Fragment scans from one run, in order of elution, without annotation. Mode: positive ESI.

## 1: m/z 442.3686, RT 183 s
81.0699 3, 86.0965 2, 89.0596 2, 91.0543 2, 121.1013 2, 131.0859 2, 135.1171 2, 141.0549 2, 149.0958 3, 166.1597 2, 243.7939 2, 262.0057 2, 262.0409 2, 433.2698 3, 442.3683 100

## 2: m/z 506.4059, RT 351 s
73.0288 6, 86.0965 4, 104.1071 100, 132.1019 15, 506.4054 61

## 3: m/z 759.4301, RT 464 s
79.0543 6, 81.0701 9, 85.0287 12, 91.0392 6, 91.0544 6, 107.0858 8, 113.9253 5, 121.1012 7, 184.0727 8, 274.9279 6, 481.2019 13, 667.2094 7, 737.8125 7, 759.4296 100

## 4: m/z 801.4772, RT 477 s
73.0288 8, 79.0544 13, 81.0702 7, 85.0285 10, 91.0396 6, 93.0700 12, 95.0857 8, 97.0283 10, 119.0849 4, 127.0390 5, 184.0741 8, 219.0086 4, 467.9861 5, 491.2649 8, 551.2815 5, 687.9213 5, 801.4767 100

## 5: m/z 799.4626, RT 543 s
72.8820 6, 81.0337 5, 81.0702 7, 84.9441 5, 85.0287 7, 91.0396 5, 91.0540 7, 93.0702 6, 94.9896 5, 95.0856 9, 97.0284 7, 105.0706 6, 172.8150 6, 184.0736 13, 191.1584 6, 369.9258 7, 519.2973 10, 521.2394 11, 799.4591 100

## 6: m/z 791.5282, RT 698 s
85.0286 5, 93.0703 6, 95.0855 12, 97.0287 10, 107.0859 6, 131.0694 7, 184.0733 8, 316.7672 6, 497.3108 14, 535.2860 9, 739.6196 7, 791.5295 100

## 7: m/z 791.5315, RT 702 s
73.0287 5, 79.0546 7, 81.0701 18, 83.0860 6, 85.0285 8, 91.0391 9, 93.0699 17, 95.0856 18, 105.0702 5, 109.1012 10, 119.0263 5, 119.0854 9, 121.1013 9, 127.0389 5, 133.1014 10, 135.1171 5, 184.0738 6, 215.1799 5, 307.2282 7, 308.2314 6, 335.2588 8, 336.8344 5, 497.3108 9, 535.2893 18, 791.5292 100

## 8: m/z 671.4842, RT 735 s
81.0701 7, 106.0681 4, 109.1011 7, 119.0855 10, 133.1010 5, 216.2740 5, 306.8561 5, 335.2190 15, 411.0867 5, 558.9517 6, 579.5195 5, 671.4859 100

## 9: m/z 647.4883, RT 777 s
81.0705 2, 91.9070 3, 335.2194 14, 391.2459 11, 647.4857 100

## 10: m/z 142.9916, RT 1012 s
70.0130 28, 72.9375 4, 73.9380 3, 79.0182 100, 88.0233 24, 90.9478 2, 113.9638 3, 114.9661 5, 116.9720 2, 118.9675 21, 119.9683 5, 132.9766 3

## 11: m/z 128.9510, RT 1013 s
70.9422 3, 77.0014 16, 85.0071 36, 86.0066 100, 94.0122 3, 95.0118 7, 111.9685 45, 118.9676 6, 122.0193 3, 123.9659 2

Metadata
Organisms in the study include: Homo sapiens, Solanum lycopersicum
Acquired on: Q Exactive
Preparation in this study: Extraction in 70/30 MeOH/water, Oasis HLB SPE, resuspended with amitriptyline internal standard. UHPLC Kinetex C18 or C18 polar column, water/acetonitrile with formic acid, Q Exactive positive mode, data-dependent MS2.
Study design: Benchmark dataset of mixtures of four extracts (human serum reference material, two human fecal samples, tomato seedling) combined at defined ratios. Runs were acquired on a Q Exactive under three chromatographic conditions to test ordination methods on gradients of sample proportions.
Group: mixture percent fecal 1_fecal 2_tomato_serum: 20_40_20_20
Extract: 70/30 methanol/water, SPE
Method: C18-RTshift chromatography, positive mode, Q Exactive
Material: mixture of extracts
Project: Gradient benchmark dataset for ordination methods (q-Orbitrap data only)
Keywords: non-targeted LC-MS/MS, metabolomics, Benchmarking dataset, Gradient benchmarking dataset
